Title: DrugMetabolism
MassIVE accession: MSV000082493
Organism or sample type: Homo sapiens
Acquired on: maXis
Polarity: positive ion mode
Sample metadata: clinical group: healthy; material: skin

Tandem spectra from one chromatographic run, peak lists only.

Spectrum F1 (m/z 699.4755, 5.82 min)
m/z: 99.0767, 157.1222, 166.0905, 175.1321, 207.0990, 215.1458, 244.1660, 245.1438, 302.2076, 307.1469, 401.2307, 403.2488, 424.3680, 505.3333, 560.3677, 564.3857, 593.3514, 609.6484, 617.3608, 680.4950, 684.9172, 688.4699, 695.9568, 696.4451, 696.9879, 697.0760, 697.4318, 697.4899, 699.4744
norm. int.: 1, 2, 1, 2, 1, 1, 1, 1, 1, 1, 1, 1, 1, 1, 1, 1, 1, 1, 1, 1, 1, 1, 1, 2, 3, 1, 1, 4, 100

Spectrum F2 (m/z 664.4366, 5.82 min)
m/z: 87.0412, 111.1206, 117.0894, 123.1096, 167.1445, 173.1211, 175.1297, 192.1200, 195.0956, 207.1276, 227.1221, 233.1729, 273.1918, 324.3110, 325.1946, 331.7235, 339.3198, 361.2402, 365.1364, 387.2347, 395.1410, 495.2698, 536.8570, 551.3199, 551.3701, 581.3831, 602.4818, 607.3907, 608.0995, 609.4167, 651.4846, 661.4596, 661.9005, 661.9632, 662.4440, 664.4384
norm. int.: 3, 3, 4, 4, 3, 3, 7, 4, 3, 3, 4, 4, 3, 3, 3, 3, 3, 4, 3, 4, 3, 3, 4, 4, 3, 4, 3, 5, 3, 3, 3, 10, 4, 11, 20, 100

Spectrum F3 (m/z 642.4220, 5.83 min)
m/z: 101.0590, 117.0866, 146.0954, 171.1387, 221.1446, 267.1538, 280.2832, 283.2632, 292.1290, 294.1455, 317.1702, 325.1862, 337.1061, 338.1017, 351.3021, 407.3749, 456.3957, 467.3901, 477.3636, 494.2935, 584.9836, 623.5505, 625.4556, 639.3651, 639.4606, 639.6084, 639.9478, 640.4046, 640.4461, 640.5653, 640.9161, 642.4236
norm. int.: 2, 5, 2, 2, 2, 2, 2, 3, 3, 2, 4, 3, 6, 2, 2, 2, 3, 2, 2, 2, 2, 2, 2, 2, 5, 3, 5, 7, 6, 2, 2, 100

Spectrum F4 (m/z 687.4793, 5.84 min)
m/z: 81.0250, 101.0911, 115.0722, 117.0884, 156.0927, 157.0991, 157.1214, 159.1370, 173.1145, 175.1318, 185.1155, 186.1215, 214.1353, 215.1431, 233.1777, 243.1568, 244.1640, 249.0048, 272.1765, 273.1870, 302.2075, 387.2346, 389.2531, 447.2901, 503.3179, 505.3350, 561.3559, 563.3757, 619.4016, 621.4268, 679.4651, 684.4531, 684.9556, 685.3325, 685.4551, 685.5193
norm. int.: 14, 11, 30, 45, 18, 20, 9, 11, 9, 16, 33, 34, 34, 42, 14, 12, 23, 10, 11, 23, 14, 15, 19, 22, 9, 21, 18, 14, 15, 10, 15, 100, 84, 9, 70, 11

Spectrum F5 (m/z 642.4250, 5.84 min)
m/z: 89.0551, 101.0555, 111.0722, 117.0867, 133.0989, 173.0712, 175.1310, 223.1345, 229.1514, 237.1250, 245.0556, 256.9621, 273.1816, 313.1991, 313.2663, 325.1942, 325.3109, 326.2003, 337.1071, 338.1028, 391.3056, 468.3798, 532.1494, 625.4308, 631.4260, 631.9305, 638.4616, 639.3859, 639.4335, 639.4634, 639.5082, 639.9412, 639.9964, 640.1579, 640.4402, 642.4221
norm. int.: 5, 12, 3, 6, 3, 3, 5, 3, 3, 3, 3, 3, 4, 3, 6, 6, 3, 3, 5, 5, 4, 5, 3, 3, 3, 3, 3, 10, 7, 8, 5, 5, 3, 3, 10, 100

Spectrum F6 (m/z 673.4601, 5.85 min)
m/z: 81.0280, 87.0385, 101.0922, 108.0783, 115.0696, 117.0885, 137.1048, 155.1042, 157.1231, 175.1322, 177.1698, 200.1195, 203.1214, 204.1543, 216.1399, 229.1394, 233.0739, 233.1755, 258.1628, 261.1703, 287.1855, 291.2154, 319.2165, 359.2130, 365.1378, 374.2296, 411.3604, 417.2481, 423.3699, 463.7746, 475.2854, 476.2901, 515.3267, 516.3273, 670.4462, 671.4717
norm. int.: 22, 58, 20, 14, 13, 37, 15, 12, 11, 22, 10, 61, 18, 34, 9, 26, 11, 20, 24, 22, 23, 10, 22, 14, 17, 9, 11, 17, 15, 10, 18, 11, 10, 10, 13, 100

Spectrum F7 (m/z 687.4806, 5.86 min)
m/z: 81.0255, 101.0923, 115.0726, 117.0878, 175.1314, 185.1136, 186.1228, 214.1412, 244.1713, 267.0105, 269.1724, 272.1783, 297.0273, 302.2121, 311.1831, 369.0867, 387.2386, 447.2855, 499.2274, 505.3363, 510.2945, 561.3571, 563.3726, 614.3634, 683.3779, 684.4523, 684.9532, 685.4579, 685.9578
norm. int.: 4, 4, 10, 6, 9, 16, 5, 4, 6, 3, 3, 5, 3, 6, 3, 4, 4, 5, 3, 5, 4, 3, 6, 3, 3, 100, 97, 51, 14

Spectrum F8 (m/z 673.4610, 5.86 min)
m/z: 81.0272, 87.0388, 99.0781, 101.0960, 117.0866, 137.1025, 157.1216, 175.1330, 176.1350, 200.1204, 203.1269, 229.1381, 244.1678, 247.1697, 258.1659, 261.1702, 287.1844, 291.2138, 316.2079, 320.2106, 341.1955, 365.1350, 366.1354, 389.2515, 390.2577, 417.2436, 429.3936, 475.2947, 534.3437, 563.3978, 573.3613, 669.4897, 670.4904, 670.5195, 671.4769, 673.4702
norm. int.: 35, 44, 22, 13, 47, 10, 15, 36, 11, 100, 28, 32, 16, 14, 27, 12, 24, 12, 15, 9, 22, 28, 12, 9, 10, 12, 9, 24, 10, 9, 22, 11, 10, 9, 61, 51

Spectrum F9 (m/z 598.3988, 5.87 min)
m/z: 111.1132, 137.0937, 147.1119, 163.0685, 163.0889, 175.1403, 179.0627, 189.0947, 203.0553, 209.0852, 211.1978, 212.0226, 213.0783, 275.1608, 284.1805, 291.1588, 297.2440, 298.3208, 305.1805, 309.2731, 311.3219, 317.1726, 320.1640, 335.2178, 341.3007, 397.3415, 413.2858, 421.3468, 427.3581, 495.2840, 503.3727, 559.4621, 561.2648, 595.3741, 595.4440, 598.3981
norm. int.: 3, 5, 7, 3, 3, 3, 3, 3, 3, 4, 4, 3, 3, 3, 3, 3, 7, 3, 3, 3, 3, 5, 3, 3, 3, 3, 4, 9, 4, 4, 3, 3, 4, 5, 7, 100

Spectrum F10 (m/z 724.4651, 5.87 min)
m/z: 165.0999, 166.0942, 177.1013, 188.1024, 194.9262, 287.1549, 293.2151, 308.0748, 310.1238, 337.1080, 338.1135, 439.3474, 443.0745, 445.1651, 485.6772, 513.3098, 598.3896, 598.8350, 598.8718, 611.2921, 650.8915, 667.3201, 676.2216, 685.4415, 687.4983, 705.4832, 720.5325, 720.9599, 721.3537, 721.4602, 721.5099, 721.5543, 721.9895, 722.4166, 722.4922, 724.4647
norm. int.: 2, 3, 2, 2, 2, 3, 2, 2, 2, 6, 2, 4, 2, 2, 2, 2, 2, 2, 2, 2, 2, 2, 2, 2, 3, 2, 2, 3, 3, 5, 8, 3, 5, 3, 8, 100

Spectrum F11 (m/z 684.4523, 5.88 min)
m/z: 81.0266, 181.1206, 189.1261, 217.1064, 223.0278, 273.1981, 297.0252, 315.0360, 319.2192, 338.1083, 349.2650, 366.1610, 367.1445, 371.1017, 391.3372, 415.2398, 423.3413, 423.3646, 425.1480, 427.1612, 428.1701, 481.2141, 483.2395, 505.3606, 613.3613, 661.4510, 680.4271, 680.9409, 681.3413, 681.4426, 681.4888, 681.9410, 682.4033, 682.4328, 682.5144, 684.4506
norm. int.: 4, 3, 3, 6, 3, 3, 21, 13, 3, 3, 3, 3, 6, 6, 3, 3, 3, 4, 3, 8, 3, 3, 3, 3, 4, 5, 8, 28, 4, 21, 9, 6, 3, 3, 6, 100

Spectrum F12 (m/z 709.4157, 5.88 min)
m/z: 77.0539, 99.0768, 101.0928, 108.0825, 115.0722, 117.0870, 137.1004, 157.1219, 159.1370, 166.1267, 175.1326, 176.1328, 195.1494, 204.1536, 231.2076, 233.1747, 234.1817, 262.1950, 291.2169, 309.2271, 321.2493, 337.1040, 365.1368, 366.1356, 367.2726, 368.2733, 425.3232, 453.2537, 503.1966, 541.4036, 653.3567, 706.4683, 706.9808, 707.3970, 707.4952, 709.4149
norm. int.: 4, 4, 4, 14, 4, 13, 8, 10, 3, 7, 18, 3, 5, 10, 3, 20, 4, 8, 13, 6, 3, 17, 28, 10, 5, 3, 5, 3, 3, 3, 3, 8, 5, 37, 16, 100

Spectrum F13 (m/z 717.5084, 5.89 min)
m/z: 81.0243, 99.0751, 101.0908, 115.0711, 117.0867, 157.0997, 175.1303, 186.1231, 215.1442, 233.1740, 244.1634, 273.1847, 291.2169, 302.2042, 309.2277, 313.1989, 325.1997, 329.1996, 331.2179, 331.7290, 389.2534, 447.2957, 505.3374, 506.3383, 545.3641, 563.3752, 564.3838, 621.4177, 679.4673, 714.4738, 715.5214, 717.5062
norm. int.: 22, 56, 19, 18, 81, 48, 79, 100, 90, 75, 89, 65, 23, 55, 16, 37, 27, 23, 28, 28, 41, 74, 44, 23, 21, 61, 25, 58, 17, 19, 68, 46

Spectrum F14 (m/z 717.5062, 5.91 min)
m/z: 81.0252, 99.0765, 101.0917, 115.0714, 117.0873, 157.1013, 157.1199, 175.1318, 177.1181, 185.1147, 186.1222, 206.1398, 215.1434, 233.1740, 244.1662, 264.1792, 273.1862, 302.2073, 313.1986, 331.2270, 331.7336, 360.2557, 389.2540, 445.2759, 447.2965, 448.2996, 503.3165, 505.3350, 561.3604, 563.3784, 621.4220, 622.4200, 679.4572, 680.4634, 715.5000, 717.5012
norm. int.: 24, 27, 11, 23, 76, 51, 34, 48, 15, 13, 100, 14, 88, 37, 71, 12, 63, 34, 11, 18, 22, 13, 39, 16, 23, 19, 11, 25, 14, 31, 23, 14, 20, 13, 23, 19

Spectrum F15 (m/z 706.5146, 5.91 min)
m/z: 87.0383, 99.0768, 101.0929, 108.0825, 115.0711, 117.0875, 118.0903, 133.0825, 137.1045, 157.1214, 166.1266, 175.1309, 176.1367, 195.1479, 204.1544, 215.1643, 231.1622, 233.1748, 234.1784, 262.1953, 291.2138, 292.2242, 309.2272, 337.1023, 349.2588, 365.1361, 366.1339, 367.2655, 407.2919, 425.3150, 702.4521, 702.9595, 703.4583, 703.5275, 703.9555, 704.5286
norm. int.: 18, 21, 15, 37, 25, 74, 8, 7, 46, 21, 43, 100, 12, 10, 37, 6, 7, 74, 6, 27, 18, 7, 12, 33, 10, 31, 9, 9, 7, 13, 11, 67, 37, 15, 20, 11

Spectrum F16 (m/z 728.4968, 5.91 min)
m/z: 117.0868, 157.1009, 175.1309, 186.1196, 209.1106, 215.1436, 233.1699, 244.1643, 273.1857, 302.2072, 302.7093, 331.2308, 337.1057, 338.1057, 365.1368, 389.2488, 423.3512, 447.2989, 563.3937, 611.9678, 621.4078, 656.3868, 687.4261, 724.4689, 724.9696, 725.4006, 725.4620, 725.5370, 725.9708, 726.0139, 726.4157, 726.4791, 726.5231, 728.4968
norm. int.: 1, 1, 1, 1, 1, 2, 1, 2, 1, 1, 1, 1, 11, 1, 1, 1, 1, 1, 1, 1, 1, 1, 1, 2, 11, 1, 7, 2, 4, 3, 1, 1, 4, 100

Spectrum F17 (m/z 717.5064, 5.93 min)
m/z: 81.0258, 99.0756, 101.0918, 115.0728, 117.0881, 157.1003, 157.1195, 159.1325, 175.1325, 185.1140, 186.1228, 214.1356, 215.1451, 233.1739, 244.1662, 273.1879, 302.2056, 302.7115, 331.2227, 371.2410, 387.2415, 389.2529, 429.2874, 445.2746, 447.2920, 505.3325, 561.3575, 563.3750, 564.3781, 619.3995, 621.4166, 622.4263, 677.4393, 679.4559, 680.4656, 715.5296
norm. int.: 25, 24, 10, 13, 67, 41, 33, 10, 60, 31, 100, 15, 72, 33, 79, 60, 20, 17, 21, 13, 11, 50, 10, 10, 53, 46, 14, 31, 15, 12, 29, 13, 11, 26, 13, 19

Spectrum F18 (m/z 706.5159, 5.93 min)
m/z: 87.0392, 99.0759, 101.0915, 108.0827, 115.0712, 117.0872, 137.1036, 157.1206, 159.1382, 166.1273, 175.1314, 195.1470, 204.1524, 215.1634, 224.1671, 233.1746, 234.1764, 262.1970, 291.2174, 309.2281, 320.2412, 349.2446, 365.1354, 366.1376, 367.2695, 407.3018, 425.3099, 426.3123, 483.3547, 599.4429, 702.4547, 702.9526, 703.4562, 703.5233, 703.9569, 704.5281
norm. int.: 18, 24, 17, 87, 36, 67, 56, 24, 7, 43, 100, 23, 55, 6, 9, 80, 7, 33, 40, 14, 10, 8, 31, 5, 10, 7, 7, 6, 10, 6, 6, 45, 42, 18, 12, 9

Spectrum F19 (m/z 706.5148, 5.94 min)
m/z: 87.0387, 99.0766, 101.0925, 108.0816, 115.0717, 117.0875, 118.0920, 137.1040, 146.1124, 157.1211, 159.1363, 166.1250, 175.1306, 176.1317, 195.1469, 204.1520, 215.1611, 224.1671, 233.1743, 262.1950, 291.2173, 291.7178, 309.2227, 349.2638, 365.1396, 367.2672, 425.3126, 483.3573, 541.3892, 702.9493, 703.4562, 703.5265, 703.9484, 704.5002, 704.5317, 706.5124
norm. int.: 23, 34, 16, 66, 34, 83, 6, 61, 9, 28, 16, 50, 100, 9, 18, 66, 12, 9, 91, 43, 44, 12, 8, 10, 28, 17, 9, 8, 7, 49, 41, 12, 8, 8, 9, 7

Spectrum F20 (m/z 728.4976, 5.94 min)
m/z: 157.1231, 185.1171, 186.1216, 214.1376, 215.1445, 244.1633, 272.1775, 273.1885, 291.2088, 302.2084, 331.2237, 337.1047, 389.2697, 398.2144, 401.2251, 429.2780, 447.2912, 505.3263, 506.3514, 563.3713, 622.4155, 678.1190, 718.0123, 724.4695, 724.9651, 725.0255, 725.4686, 725.5543, 725.9762, 726.0237, 726.4100, 726.4789, 726.5477, 728.4971
norm. int.: 1, 1, 2, 1, 1, 1, 1, 2, 1, 1, 1, 1, 1, 1, 1, 1, 1, 1, 1, 1, 1, 1, 1, 1, 4, 1, 4, 1, 1, 2, 1, 1, 1, 100

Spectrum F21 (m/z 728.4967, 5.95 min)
m/z: 99.0744, 111.0763, 186.1227, 195.1517, 206.1390, 215.1416, 217.1117, 273.1865, 293.1960, 389.2483, 389.2833, 505.3263, 563.3793, 564.3871, 648.3673, 717.4932, 723.4646, 724.4644, 724.9641, 725.4664, 725.5525, 725.9712, 726.0193, 726.4839, 726.5632, 726.9849, 728.4973
norm. int.: 1, 1, 3, 1, 1, 1, 1, 2, 1, 1, 1, 1, 1, 1, 1, 1, 1, 2, 4, 2, 2, 1, 2, 2, 1, 2, 100

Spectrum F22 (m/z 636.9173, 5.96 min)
m/z: 89.0541, 144.1063, 151.0704, 158.1221, 163.1475, 179.1469, 199.1264, 199.1679, 204.1438, 222.1512, 229.1178, 235.0081, 254.1415, 273.1860, 319.1984, 319.2226, 325.1955, 335.1088, 337.0958, 397.3535, 397.3832, 477.2862, 477.3508, 505.3887, 545.3510, 551.3400, 551.4235, 599.3649, 599.4570, 633.3675, 633.4388, 633.5038, 634.4405, 634.4880, 635.3852, 636.9141
norm. int.: 6, 4, 4, 4, 5, 6, 4, 4, 4, 4, 4, 5, 8, 9, 6, 4, 12, 4, 7, 4, 5, 4, 5, 4, 4, 5, 5, 4, 4, 6, 24, 8, 11, 10, 6, 100

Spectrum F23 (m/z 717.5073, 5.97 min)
m/z: 81.0256, 115.0710, 117.0874, 157.0979, 157.1182, 175.1320, 185.1146, 186.1226, 197.1114, 214.1383, 215.1454, 216.1508, 233.1712, 243.1570, 244.1658, 273.1868, 291.2184, 302.2092, 313.1988, 331.2107, 389.2529, 445.2779, 447.2953, 503.3218, 505.3299, 563.3740, 619.4050, 621.4225, 622.4301, 677.4608, 679.4550, 713.4749, 713.9758, 714.4744, 714.9678, 715.4893
norm. int.: 24, 34, 51, 16, 13, 45, 24, 43, 15, 25, 52, 15, 31, 27, 29, 43, 15, 36, 18, 23, 42, 15, 25, 19, 35, 21, 15, 24, 14, 14, 17, 34, 100, 73, 15, 34

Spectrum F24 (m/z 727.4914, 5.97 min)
m/z: 117.0846, 157.1027, 157.1196, 175.1351, 185.1097, 186.1207, 215.1599, 244.1603, 257.0979, 309.2092, 311.2035, 337.0979, 338.1093, 369.0622, 371.2357, 389.2515, 423.3600, 436.3709, 444.2958, 449.3025, 484.3681, 582.3776, 685.4205, 717.5031, 717.5512, 724.4653, 724.5367, 724.9665, 725.0016, 725.3336, 725.5124, 727.4872
norm. int.: 6, 3, 4, 4, 4, 5, 3, 3, 3, 4, 3, 6, 4, 4, 3, 3, 3, 3, 3, 5, 3, 2, 3, 4, 3, 5, 6, 9, 7, 3, 12, 100

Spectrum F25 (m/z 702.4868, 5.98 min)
m/z: 81.0267, 87.0398, 99.0360, 99.0754, 101.0904, 117.0879, 137.1027, 157.1198, 159.1352, 166.1264, 175.1276, 200.1189, 203.1281, 204.1519, 206.1384, 215.1432, 229.1428, 233.1762, 258.1667, 273.1850, 273.2080, 277.1603, 287.1857, 287.6888, 291.2170, 293.1989, 316.2001, 319.2097, 365.1389, 417.2522, 475.2839, 505.3435, 573.3558, 699.4647, 700.4768, 702.4906
norm. int.: 24, 48, 13, 45, 33, 68, 100, 14, 25, 18, 60, 100, 18, 28, 31, 20, 70, 30, 39, 24, 17, 13, 14, 18, 35, 14, 16, 20, 42, 20, 22, 16, 15, 20, 17, 33

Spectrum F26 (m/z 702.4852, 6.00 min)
m/z: 81.0260, 87.0388, 99.0769, 108.0820, 115.0717, 117.0887, 133.0838, 137.1033, 157.1192, 173.0958, 175.1299, 176.1390, 195.1433, 200.1209, 203.1300, 215.1450, 229.1384, 231.1575, 233.1730, 235.1524, 258.1637, 287.1895, 302.2052, 359.2040, 365.1393, 389.2050, 415.2450, 417.2455, 418.2483, 423.3654, 533.3306, 533.3734, 698.9545, 699.4858, 700.0178, 700.4811
norm. int.: 31, 100, 31, 23, 33, 35, 15, 17, 22, 19, 53, 14, 15, 91, 19, 16, 58, 20, 24, 27, 60, 27, 16, 25, 50, 15, 19, 57, 19, 21, 21, 21, 16, 39, 14, 33

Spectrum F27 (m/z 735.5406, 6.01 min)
m/z: 87.0394, 92.0679, 99.0787, 108.0816, 115.0710, 117.0864, 118.0926, 133.0847, 137.1049, 157.1213, 175.1313, 178.0893, 200.1230, 203.1830, 204.1520, 224.1696, 227.1411, 231.1568, 233.1750, 253.2233, 262.1942, 273.1880, 291.2195, 319.2334, 337.1041, 338.1088, 349.2569, 367.2712, 407.3011, 408.3901, 448.2306, 458.2749, 731.9755, 732.4988, 733.5433, 735.5450
norm. int.: 7, 3, 4, 24, 5, 19, 4, 6, 9, 6, 29, 4, 4, 3, 26, 5, 4, 4, 36, 3, 5, 9, 7, 4, 30, 6, 4, 12, 3, 4, 4, 3, 8, 7, 100, 12

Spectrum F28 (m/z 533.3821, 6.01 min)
m/z: 89.0557, 111.0727, 115.9581, 117.0868, 127.1102, 175.1337, 243.1484, 251.0374, 263.0646, 263.1801, 263.2892, 281.2958, 282.2479, 282.2788, 283.2835, 289.2076, 299.3072, 303.1776, 307.1220, 309.1701, 321.2444, 336.8098, 343.1381, 396.3129, 399.3732, 418.2235, 450.3983, 487.1671, 513.3022, 516.4794, 530.3691, 531.2831, 531.3828, 531.4334, 531.8743, 533.3810
norm. int.: 2, 2, 2, 3, 2, 2, 2, 2, 2, 2, 2, 11, 3, 44, 3, 2, 23, 2, 2, 2, 2, 4, 2, 3, 3, 2, 3, 2, 2, 3, 2, 2, 8, 3, 5, 100

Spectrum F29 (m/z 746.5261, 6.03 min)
m/z: 81.0245, 99.0760, 101.0931, 115.0689, 117.0889, 137.1056, 157.1016, 175.1306, 186.1238, 206.1392, 215.1431, 233.1761, 234.1827, 244.1659, 273.1862, 302.2086, 302.7150, 313.1969, 331.2278, 360.2445, 371.2404, 389.2557, 447.2913, 503.3176, 505.3377, 506.3359, 563.3795, 619.4089, 621.4193, 622.4220, 677.4378, 679.4589, 680.4689, 709.3707, 710.3810, 737.5049
norm. int.: 30, 22, 20, 20, 73, 13, 31, 77, 98, 16, 100, 43, 14, 83, 73, 42, 16, 13, 27, 14, 13, 48, 87, 15, 57, 19, 36, 17, 37, 16, 15, 47, 18, 28, 17, 24

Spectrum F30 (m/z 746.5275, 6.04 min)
m/z: 81.0268, 99.0779, 101.0924, 115.0715, 117.0869, 157.1005, 157.1219, 175.1319, 185.1159, 186.1225, 206.1401, 215.1431, 233.1734, 235.1613, 243.1559, 244.1649, 272.1780, 273.1865, 302.2072, 302.7090, 331.2281, 360.2510, 389.2573, 445.2765, 447.2917, 505.3375, 506.3442, 563.3767, 564.3832, 619.4025, 621.4158, 679.4584, 709.3806, 737.5063, 743.5367, 746.5255
norm. int.: 26, 15, 18, 28, 64, 34, 21, 46, 17, 93, 17, 74, 38, 11, 11, 100, 11, 70, 52, 15, 35, 15, 27, 12, 45, 37, 11, 32, 16, 13, 33, 25, 24, 27, 11, 14

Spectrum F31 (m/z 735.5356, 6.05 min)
m/z: 87.0399, 99.0775, 101.0919, 108.0824, 115.0719, 117.0876, 118.0891, 137.1024, 146.1100, 157.1192, 158.1248, 159.1370, 166.1247, 173.1148, 175.1320, 176.1357, 195.1483, 204.1540, 215.1618, 224.1664, 231.1591, 233.1741, 234.1776, 262.1969, 291.2169, 292.2256, 309.2250, 320.2362, 320.7412, 349.2554, 367.2690, 407.2989, 483.3497, 541.3867, 732.4988, 733.4921
norm. int.: 16, 12, 17, 71, 22, 79, 7, 32, 8, 19, 8, 17, 38, 6, 100, 13, 13, 49, 8, 12, 7, 99, 11, 52, 41, 6, 9, 12, 12, 14, 21, 7, 10, 8, 12, 11

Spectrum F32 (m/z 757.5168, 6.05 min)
m/z: 101.0909, 115.0706, 157.1027, 175.1272, 215.1486, 233.1711, 273.1872, 331.2043, 347.2438, 389.2652, 563.3832, 689.6106, 737.5020, 738.5154, 747.0285, 754.5272, 755.0386, 755.5471, 757.5173
norm. int.: 1, 1, 2, 1, 1, 1, 1, 1, 1, 1, 1, 1, 1, 1, 1, 1, 2, 4, 100

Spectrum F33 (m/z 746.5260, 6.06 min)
m/z: 81.0260, 99.0748, 101.0923, 115.0712, 117.0872, 157.1017, 157.1190, 175.1307, 185.1149, 186.1225, 206.1364, 214.1350, 215.1444, 233.1749, 235.1615, 243.1578, 244.1654, 272.1763, 273.1866, 302.2076, 302.7082, 313.1978, 331.2215, 360.2492, 389.2486, 445.2746, 447.2907, 505.3348, 561.3640, 563.3766, 564.3800, 621.4171, 679.4562, 680.4584, 737.4996, 742.9979
norm. int.: 22, 31, 27, 30, 79, 28, 28, 49, 20, 100, 18, 18, 91, 37, 18, 22, 83, 14, 67, 53, 14, 20, 23, 19, 44, 16, 42, 32, 17, 28, 13, 38, 31, 13, 23, 13

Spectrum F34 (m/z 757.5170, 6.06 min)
m/z: 87.0407, 117.0863, 157.1130, 175.1315, 186.1263, 215.1440, 217.1026, 273.1874, 302.2111, 331.2265, 387.2318, 389.2543, 429.2862, 505.3320, 563.3856, 621.4235, 735.4894, 737.5121, 754.5329, 755.0330, 755.5468, 757.5170
norm. int.: 1, 1, 1, 1, 1, 1, 1, 1, 1, 1, 1, 1, 1, 1, 1, 1, 1, 1, 1, 3, 3, 100

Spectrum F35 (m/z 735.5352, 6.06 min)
m/z: 87.0395, 99.0762, 101.0913, 108.0822, 115.0710, 117.0877, 118.0929, 137.1032, 157.1192, 159.1359, 166.1255, 175.1316, 176.1363, 195.1485, 204.1510, 205.1568, 215.1622, 224.1703, 233.1749, 262.1961, 291.2155, 291.7151, 292.2197, 309.2300, 320.2380, 349.2557, 367.2680, 368.2726, 425.3058, 465.3429, 483.3528, 484.3539, 541.3829, 542.3986, 732.5934, 733.5015
norm. int.: 12, 25, 19, 79, 41, 75, 8, 65, 31, 13, 44, 87, 8, 21, 41, 8, 9, 9, 100, 32, 34, 13, 9, 11, 16, 12, 18, 5, 14, 9, 15, 8, 9, 6, 5, 11

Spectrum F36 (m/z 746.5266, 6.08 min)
m/z: 81.0264, 99.0759, 115.0712, 117.0869, 157.1015, 175.1307, 185.1143, 186.1224, 214.1364, 215.1437, 233.1743, 243.1559, 244.1665, 273.1875, 291.2167, 302.2076, 313.2005, 331.2245, 387.2344, 389.2521, 445.2784, 447.2984, 448.2943, 503.3199, 505.3369, 561.3556, 563.3760, 564.3831, 621.4237, 622.4144, 677.4370, 679.4591, 680.4700, 737.4984, 742.4915, 742.9944
norm. int.: 41, 39, 36, 76, 59, 69, 26, 94, 31, 100, 40, 18, 77, 72, 16, 45, 15, 26, 16, 51, 24, 56, 17, 20, 43, 22, 46, 19, 46, 22, 16, 26, 17, 27, 16, 37

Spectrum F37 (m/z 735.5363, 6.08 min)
m/z: 87.0379, 99.0753, 101.0912, 108.0820, 115.0716, 117.0870, 118.0913, 137.1039, 157.1206, 159.1359, 166.1253, 173.1145, 175.1308, 176.1337, 195.1455, 204.1533, 215.1653, 224.1675, 231.1612, 233.1746, 234.1735, 251.1855, 262.1960, 282.2108, 291.2164, 291.7183, 309.2232, 320.2386, 320.7354, 349.2566, 367.2717, 368.2710, 425.3126, 483.3510, 541.3948, 733.5219
norm. int.: 18, 25, 28, 72, 38, 60, 9, 69, 30, 7, 58, 6, 99, 11, 18, 33, 9, 9, 6, 100, 8, 9, 32, 6, 34, 9, 9, 15, 7, 8, 14, 7, 12, 16, 10, 7

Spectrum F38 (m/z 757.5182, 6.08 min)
m/z: 117.0897, 157.1009, 175.1318, 215.1391, 244.1624, 337.1083, 365.1365, 447.3028, 448.3043, 505.3528, 563.3837, 737.4970, 746.5364, 747.5751, 754.5048, 754.5428, 755.0366, 755.5399, 755.9910, 757.5167
norm. int.: 1, 1, 1, 1, 1, 1, 1, 1, 1, 1, 1, 1, 1, 1, 1, 1, 2, 3, 1, 100

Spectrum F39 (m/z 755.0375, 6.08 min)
m/z: 99.0773, 115.0741, 157.1192, 175.1327, 186.1255, 215.1477, 233.1750, 244.1673, 302.2089, 302.2360, 302.7097, 311.2002, 337.0837, 337.1058, 338.0996, 387.2405, 389.2527, 429.2961, 447.2983, 505.3378, 563.3832, 622.4216, 710.3843, 711.3774, 712.3906, 713.4100, 746.5405, 751.5721, 752.5335, 753.4159, 753.5010, 755.0349
norm. int.: 29, 22, 24, 47, 31, 24, 38, 27, 44, 21, 30, 22, 21, 47, 22, 20, 35, 20, 24, 21, 25, 32, 43, 51, 23, 26, 21, 33, 25, 21, 60, 100

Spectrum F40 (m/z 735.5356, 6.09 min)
m/z: 79.0570, 87.0390, 99.0758, 101.0906, 108.0818, 115.0720, 117.0875, 137.1049, 146.1109, 157.1194, 159.1360, 166.1261, 173.1120, 175.1314, 176.1352, 195.1490, 200.1215, 204.1533, 224.1720, 231.1592, 233.1736, 234.1758, 262.1956, 263.1969, 271.1985, 291.2167, 291.7186, 309.2264, 320.2406, 349.2595, 367.2643, 425.3070, 426.3138, 599.4368, 657.4794, 733.5192
norm. int.: 6, 24, 21, 19, 61, 33, 86, 59, 10, 26, 6, 34, 5, 100, 13, 5, 7, 60, 7, 9, 75, 6, 49, 5, 6, 34, 16, 13, 11, 11, 8, 7, 10, 5, 6, 8
